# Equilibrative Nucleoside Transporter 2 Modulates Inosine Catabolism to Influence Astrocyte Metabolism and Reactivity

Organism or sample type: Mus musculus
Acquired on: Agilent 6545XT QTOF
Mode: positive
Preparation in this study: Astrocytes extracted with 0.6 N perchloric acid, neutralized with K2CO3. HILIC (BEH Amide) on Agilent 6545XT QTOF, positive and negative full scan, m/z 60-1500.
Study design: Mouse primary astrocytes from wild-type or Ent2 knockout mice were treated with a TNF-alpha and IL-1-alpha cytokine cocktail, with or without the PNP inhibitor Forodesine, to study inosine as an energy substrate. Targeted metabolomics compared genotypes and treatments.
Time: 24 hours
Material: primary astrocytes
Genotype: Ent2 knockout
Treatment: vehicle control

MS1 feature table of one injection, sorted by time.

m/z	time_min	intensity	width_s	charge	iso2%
583.912	5.93	9.0e2	8	-	-
99.044	5.93	6.2e2	64	-	-
121.101	5.93	4.8e2	47	-	-
124.025	5.93	3.6e2	5	-	-
137.065	5.94	1.6e3	12	-	-
627.947	5.94	3.1e2	5	-	-
605.893	5.94	3.0e2	3	-	-
109.051	5.95	5.6e2	12	-	-
399.346	5.95	5.3e2	118	-	-
551.963	5.95	4.9e2	10	-	-
487.291	5.99	3.2e2	4	-	-
165.054	5.99	2.9e2	12	-	-
128.070	6.01	4.0e2	14	-	-
438.116	6.02	1.2e3	3	-	-
139.050	6.02	4.0e2	12	-	-
103.086	6.02	3.8e2	10	-	-
427.376	6.02	2.6e2	2	-	-
152.057	6.02	6.6e2	4	-	-
481.985	6.02	5.1e2	4	-	-
110.071	6.03	1.3e3	12	-	-
466.012	6.03	4.4e2	5	-	-
399.142	6.03	2.6e2	3	-	-
124.086	6.04	3.6e2	7	-	-
734.863	6.05	1.2e3	3	2	-
734.612	6.05	8.0e2	3	2	-
979.146	6.05	7.5e2	3	3	-
180.904	6.05	3.9e2	9	-	-
95.060	6.05	3.6e2	9	-	-
123.055	6.05	2.7e2	5	-	-
139.075	6.07	3.7e2	4	-	-
160.900	6.07	4.6e2	9	-	-
122.097	6.07	3.3e2	6	-	-
174.896	6.08	2.8e2	6	-	-
117.074	6.09	1.3e3	6	-	-
132.076	6.09	6.0e2	25	-	-
196.877	6.09	5.4e2	10	-	-
140.126	6.09	4.0e2	28	-	-
98.976	6.10	1.1e3	6	-	-
98.060	6.10	9.1e2	6	-	-
223.976	6.10	6.1e2	15	-	-
108.080	6.10	3.6e2	4	-	-
155.069	6.10	2.6e2	4	-	-
114.103	6.11	1.5e3	5	-	-
112.087	6.11	1.2e3	5	-	-
133.097	6.11	1.0e3	5	-	-
115.086	6.11	8.9e2	5	-	-
131.129	6.11	8.3e2	5	-	-
128.070	6.11	4.4e2	37	-	-
429.240	6.11	3.0e2	7	-	-
154.085	6.11	2.7e2	8	-	-
127.098	6.12	6.5e2	5	-	-
88.076	6.12	5.0e2	6	-	-
59.060	6.12	4.9e2	11	-	-
640.044	6.12	4.0e2	2	-	-
60.055	6.12	3.9e2	3	-	-
556.136	6.12	6.9e2	2	-	-
157.108	6.12	5.0e2	4	-	-
219.108	6.12	4.7e2	7	-	-
71.049	6.12	4.7e2	12	-	-
127.074	6.12	3.9e2	29	-	-
129.101	6.12	2.8e2	4	-	-
114.066	6.13	4.2e2	3	-	-
153.091	6.13	3.8e2	36	-	-
258.110	6.14	1.1e3	7	-	-
307.083	6.14	8.3e2	5	-	-
673.094	6.14	7.8e2	7	-	-
186.078	6.14	3.5e2	5	-	-
84.045	6.15	7.5e2	8	-	-
98.984	6.16	1.1e3	5	-	-
482.270	6.16	9.1e2	7	-	-
522.929	6.16	6.4e2	6	-	-
484.115	6.16	5.7e2	5	-	-
506.955	6.16	5.6e2	7	-	-
1097.123	6.16	4.8e2	3	-	-
101.060	6.16	4.6e2	66	-	-
669.076	6.16	4.5e2	4	-	-
123.055	6.16	3.5e2	17	-	-
82.997	6.16	2.7e2	4	-	-
744.080	6.17	1.6e3	3	1	-
935.968	6.17	3.6e2	2	2	-
130.050	6.17	5.6e2	7	-	-
128.126	6.18	3.7e2	10	-	-
137.097	6.19	3.6e2	11	-	-
375.098	6.20	6.2e2	10	-	-
657.120	6.20	4.7e2	6	-	-
144.113	6.21	1.1e3	6	-	-
689.067	6.21	3.7e2	6	-	-
121.064	6.21	3.1e2	9	-	-
156.149	6.22	5.2e2	45	-	-
210.196	6.22	5.0e2	16	-	-
155.070	6.22	2.8e2	3	-	-
152.070	6.22	2.5e2	3	-	-
79.054	6.23	3.7e2	10	-	-
165.054	6.24	3.5e2	13	-	-
103.955	6.25	1.3e3	16	-	-
263.135	6.25	3.7e2	5	-	-
125.071	6.25	3.2e2	16	-	-
111.080	6.26	6.6e2	32	-	-
108.080	6.27	2.7e2	2	-	-
90.935	6.27	5.2e2	19	-	-
105.954	6.27	5.0e2	41	-	-
218.859	6.27	3.5e2	5	-	-
129.102	6.28	3.2e2	5	-	-
113.115	6.28	3.0e2	5	-	-
156.076	6.28	2.4e2	3	-	-
196.877	6.29	5.8e2	39	-	-
172.181	6.29	3.1e2	2	-	-
100.076	6.29	2.8e2	3	-	-
137.097	6.31	3.7e2	9	-	-
107.086	6.32	2.7e2	6	-	-
115.076	6.33	5.1e2	4	-	-
429.238	6.33	3.2e2	10	-	-
543.927	6.34	3.9e2	4	-	-
463.316	6.34	2.9e2	16	-	-
108.080	6.34	2.7e2	3	-	-
505.971	6.35	7.5e2	4	-	-
629.242	6.36	7.4e2	4	-	-
521.945	6.36	6.2e2	4	-	-
251.981	6.36	2.8e2	6	-	-
124.085	6.37	3.1e2	6	-	-
122.096	6.37	2.6e2	3	-	-
95.024	6.38	4.2e2	8	-	-
95.060	6.38	3.2e2	7	-	-
301.152	6.40	1.0e3	6	-	-
218.859	6.40	4.3e2	5	-	-
172.181	6.40	3.6e2	5	-	-
138.066	6.41	6.3e2	84	-	-
99.099	6.42	6.0e2	93	-	-
203.222	6.42	9.8e2	6	-	-
111.080	6.42	3.9e2	3	-	-
128.126	6.43	3.6e2	7	-	-
116.126	6.43	2.2e2	5	-	-
100.075	6.44	4.4e2	5	-	-
56.049	6.45	6.2e2	7	-	-
82.065	6.46	1.1e3	80	-	-
102.091	6.46	4.7e2	10	-	-
153.091	6.46	3.6e2	25	-	-
98.975	6.47	1.3e3	152	-	-
85.065	6.47	5.6e2	12	-	-
67.055	6.47	5.3e2	6	-	-
123.055	6.47	4.0e2	5	-	-
183.148	6.47	3.3e2	2	-	-
258.110	6.47	2.9e2	4	-	-
561.951	6.47	9.5e2	5	-	-
113.060	6.47	5.3e2	51	-	-
112.076	6.47	4.9e2	13	-	-
129.102	6.47	4.3e2	9	-	-
545.977	6.48	1.3e3	5	-	-
413.212	6.48	3.8e2	3	-	-
429.239	6.48	3.2e2	8	-	-
131.089	6.49	5.1e2	9	-	-
79.054	6.49	3.8e2	5	-	-
251.981	6.49	3.1e2	4	-	-
157.169	6.49	2.5e2	7	-	-
246.155	6.50	8.9e2	5	-	-
182.079	6.50	6.1e2	12	-	-
583.932	6.50	5.5e2	6	-	-
107.086	6.51	3.6e2	13	-	-
152.070	6.52	2.7e2	3	-	-
140.056	6.52	5.3e2	13	-	-
82.998	6.52	3.4e2	16	-	-
144.138	6.54	4.4e2	7	-	-
124.086	6.54	2.7e2	4	-	-
320.217	6.55	3.8e2	11	-	-
58.065	6.56	1.1e3	84	-	-
113.046	6.57	5.4e2	8	-	-
108.080	6.57	2.8e2	9	-	-
130.159	6.59	4.4e2	79	-	-
165.054	6.59	3.4e2	13	-	-
183.101	6.59	2.9e2	11	-	-
210.196	6.62	3.6e2	9	-	-
125.071	6.62	3.2e2	8	-	-
463.317	6.62	3.1e2	4	-	-
100.075	6.63	1.1e3	6	-	-
90.935	6.64	2.9e2	4	-	-
240.170	6.65	5.2e2	6	-	-
127.075	6.69	3.9e2	28	-	-
152.070	6.70	3.6e2	8	-	-
137.097	6.71	3.0e2	11	-	-
159.168	6.72	1.2e3	84	-	-
129.101	6.72	5.4e2	18	-	-
119.087	6.72	2.9e2	5	-	-
110.096	6.73	1.1e3	84	-	-
109.064	6.74	4.0e2	5	-	-
200.094	6.75	5.6e2	16	-	-
429.238	6.76	2.8e2	3	-	-
96.080	6.77	9.0e2	87	-	-
108.080	6.77	3.6e2	4	-	-
176.875	6.77	5.3e2	65	-	-
251.982	6.77	3.2e2	4	-	-
218.859	6.77	3.0e2	3	-	-
112.076	6.78	2.8e2	3	-	-
130.097	6.80	4.1e2	6	-	-
79.054	6.81	3.5e2	14	-	-
122.096	6.81	3.0e2	11	-	-
155.069	6.82	3.3e2	17	-	-
82.998	6.82	2.8e2	5	-	-
180.904	6.82	4.8e2	75	-	-
125.071	6.82	3.3e2	7	-	-
109.064	6.83	3.8e2	4	-	-
152.070	6.84	4.0e2	25	-	-
101.107	6.84	2.9e2	5	-	-
139.075	6.85	4.6e2	17	-	-
183.109	6.85	3.2e2	3	-	-
198.196	6.86	9.9e2	65	-	-
55.054	6.86	6.2e2	18	-	-
125.095	6.86	2.7e2	4	-	-
200.094	6.87	7.8e2	2	-	-
56.049	6.87	3.1e2	7	-	-
165.053	6.88	3.3e2	4	-	-
128.126	6.90	5.1e2	58	-	-
250.986	6.90	3.7e2	12	-	-
325.160	6.91	5.3e2	7	-	-
310.186	6.92	5.5e2	8	-	-
210.196	6.93	3.6e2	28	-	-
262.128	6.94	3.4e2	5	-	-
180.998	6.94	2.2e2	4	-	-
375.097	6.95	3.6e2	19	-	-
172.181	6.96	4.7e2	61	-	-
109.064	6.96	3.8e2	5	-	-
100.075	6.97	1.6e3	6	-	-
143.154	6.97	6.7e2	56	-	-
528.249	6.97	4.1e2	6	-	-
128.070	6.97	3.5e2	15	-	-
437.097	6.97	2.7e2	2	-	-
187.144	6.98	7.6e2	10	-	-
117.102	6.99	1.2e3	6	-	-
725.336	6.99	3.8e2	3	-	-
105.954	6.99	3.3e2	7	-	-
82.914	7.00	5.9e2	35	-	-
186.197	7.00	2.4e2	4	-	-
216.226	7.01	1.6e3	65	-	-
143.089	7.01	7.4e2	8	-	-
108.080	7.01	3.2e2	5	-	-
725.003	7.01	4.0e2	3	-	-
140.126	7.03	3.0e2	16	-	-
91.054	7.05	4.7e2	84	-	-
90.110	7.05	4.3e2	61	-	-
183.102	7.05	2.9e2	4	-	-
153.138	7.06	5.1e2	109	-	-
157.169	7.06	3.6e2	13	-	-
182.081	7.06	3.3e2	5	-	-
578.240	7.06	3.1e2	4	-	-
789.974	7.07	3.2e2	6	-	-
155.069	7.08	3.3e2	17	-	-
203.223	7.09	1.4e3	62	-	-
160.901	7.11	1.3e3	133	-	-
129.102	7.11	3.3e2	9	-	-
113.115	7.11	5.2e2	71	-	-
789.883	7.11	3.8e2	3	-	-
125.071	7.11	3.6e2	26	-	-
790.065	7.13	4.1e2	8	-	-
153.091	7.13	4.0e2	16	-	-
199.132	7.13	3.8e2	3	-	-
196.877	7.14	3.0e2	16	-	-
147.169	7.15	6.3e2	61	-	-
227.186	7.15	4.8e2	27	-	-
139.075	7.15	4.4e2	16	-	-
121.101	7.16	4.4e2	159	-	-
250.987	7.16	3.0e2	5	-	-
244.147	7.16	8.5e2	22	-	-
77.038	7.16	6.9e2	40	-	-
179.128	7.16	3.1e2	7	-	-
359.255	7.16	2.5e2	6	-	-
726.364	7.18	5.5e2	3	-	-
790.157	7.18	4.4e2	7	-	-
263.170	7.19	5.9e2	24	-	-
82.998	7.19	2.9e2	2	-	-
847.256	7.19	2.9e2	3	-	-
726.221	7.19	2.8e2	2	-	-
112.076	7.19	2.7e2	5	-	-
142.032	7.20	8.2e2	22	-	-
789.974	7.21	4.5e2	5	-	-
79.054	7.21	3.8e2	6	-	-
140.126	7.21	3.8e2	28	-	-
109.064	7.21	3.4e2	4	-	-
210.196	7.21	3.0e2	21	-	-
158.117	7.22	5.4e2	6	-	-
230.131	7.22	5.2e2	22	-	-
291.184	7.23	7.4e2	19	-	-
128.070	7.23	2.4e2	3	-	-
239.113	7.25	6.8e2	9	-	-
152.070	7.28	2.6e2	3	-	-
139.075	7.31	3.3e2	3	-	-
155.069	7.33	3.5e2	4	-	-
137.096	7.33	3.0e2	5	-	-
165.053	7.35	2.8e2	4	-	-
82.997	7.38	2.9e2	3	-	-
152.070	7.38	2.7e2	2	-	-
125.071	7.39	3.6e2	12	-	-
128.070	7.39	3.2e2	4	-	-
122.096	7.40	2.7e2	10	-	-
232.165	7.41	5.7e2	5	-	-
212.094	7.41	3.4e2	23	-	-
109.076	7.41	4.7e2	85	-	-
130.142	7.42	8.0e2	62	-	-
706.368	7.43	5.8e2	3	-	-
103.086	7.43	5.1e2	82	-	-
200.094	7.43	3.6e2	6	-	-
823.593	7.44	8.0e2	3	-	-
706.225	7.44	7.9e2	4	-	-
618.073	7.44	7.2e2	4	-	-
706.082	7.44	6.6e2	3	-	-
705.939	7.44	5.2e2	5	-	-
823.928	7.44	4.8e2	2	-	-
823.426	7.44	4.7e2	4	3	-
988.512	7.44	4.0e2	3	-	-
618.198	7.45	4.8e2	3	-	-
988.110	7.45	4.7e2	3	-	-
988.309	7.45	4.4e2	2	-	-
617.949	7.46	7.3e2	3	-	-
84.045	7.46	3.0e2	10	-	-
95.060	7.46	2.8e2	7	-	-
544.244	7.46	4.1e2	8	-	-
79.054	7.46	3.3e2	7	-	-
243.158	7.46	2.8e2	3	-	-
139.050	7.48	5.0e2	82	-	-
429.240	7.48	2.8e2	6	-	-
165.054	7.48	2.8e2	7	-	-
104.071	7.49	8.2e2	37	-	-
128.126	7.49	3.7e2	6	-	-
139.075	7.49	3.5e2	8	-	-
251.982	7.49	3.0e2	4	-	-
153.091	7.50	3.9e2	11	-	-
183.101	7.50	2.8e2	4	-	-
137.097	7.51	3.0e2	5	-	-
218.185	7.51	3.9e2	25	-	-
127.074	7.51	3.5e2	6	-	-
421.328	7.52	2.4e2	4	-	-
122.081	7.53	1.4e3	37	-	-
437.096	7.55	3.5e2	29	-	-
109.064	7.56	4.5e2	12	-	-
359.123	7.58	3.3e2	4	-	-
624.192	7.59	1.4e3	5	-	-
736.215	7.59	1.0e3	4	-	-
712.788	7.59	9.0e2	4	-	-
1006.095	7.59	6.6e2	4	-	-
1029.492	7.59	5.9e2	4	-	-
1034.491	7.59	5.7e2	3	-	-
721.647	7.59	5.6e2	4	-	-
875.574	7.59	3.8e2	2	3	-
858.246	7.60	1.5e3	3	3	-
715.644	7.60	1.4e3	4	-	-
715.212	7.60	1.4e3	4	1	-
1005.694	7.60	1.3e3	4	-	-
621.946	7.60	1.2e3	4	-	-
1029.692	7.60	1.2e3	3	1	-
1029.892	7.60	1.2e3	4	1	-
1005.293	7.60	1.1e3	3	1	-
1247.119	7.60	1.1e3	3	-	-
840.917	7.60	1.1e3	4	3	-
724.645	7.60	1.0e3	3	-	-
624.318	7.60	1.0e3	4	-	-
1014.497	7.60	1.0e3	3	-	-
715.786	7.60	9.9e2	4	-	-
1241.124	7.60	9.3e2	4	-	-
713.647	7.60	9.2e2	5	1	-
862.582	7.60	9.0e2	3	3	-
1014.098	7.60	8.7e2	4	-	-
1014.297	7.60	8.4e2	4	-	-
859.080	7.60	7.7e2	4	-	-
1014.697	7.60	7.5e2	3	-	-
724.933	7.60	7.5e2	4	-	-
1013.897	7.60	6.6e2	4	1	-
735.639	7.60	6.6e2	2	-	-
81.913	7.60	6.5e2	347	-	-
720.788	7.60	6.4e2	3	-	-
1013.295	7.60	6.2e2	3	-	-
1013.694	7.60	6.0e2	3	-	-
1034.892	7.60	6.0e2	3	-	-
1035.292	7.60	6.0e2	2	-	-
1246.870	7.60	5.9e2	2	2	-
1013.496	7.60	5.8e2	4	-	-
844.916	7.60	5.8e2	3	3	-
1009.696	7.60	5.4e2	3	-	-
730.938	7.60	5.3e2	3	-	-
1026.292	7.60	5.1e2	3	-	-
837.911	7.60	5.0e2	4	3	-
1247.621	7.60	4.9e2	3	-	-
862.414	7.60	4.8e2	3	3	-
730.650	7.60	4.7e2	3	-	-
869.751	7.60	4.5e2	3	-	-
1018.693	7.60	4.3e2	3	-	-
724.359	7.60	4.3e2	3	-	-
718.355	7.60	4.2e2	3	-	-
1026.492	7.60	4.2e2	3	-	-
855.411	7.60	4.1e2	3	3	-
1251.114	7.60	3.7e2	2	-	-
715.499	7.61	1.7e3	4	1	-
720.931	7.61	1.5e3	4	-	-
858.747	7.61	1.5e3	3	-	-
736.070	7.61	1.5e3	4	-	-
1005.491	7.61	1.5e3	3	1	-
834.246	7.61	1.4e3	4	3	-
713.505	7.61	1.4e3	4	-	-
624.067	7.61	1.3e3	5	-	-
1030.093	7.61	1.3e3	3	-	-
1005.894	7.61	1.2e3	4	-	-
721.361	7.61	1.1e3	4	-	-
735.928	7.61	1.1e3	4	-	-
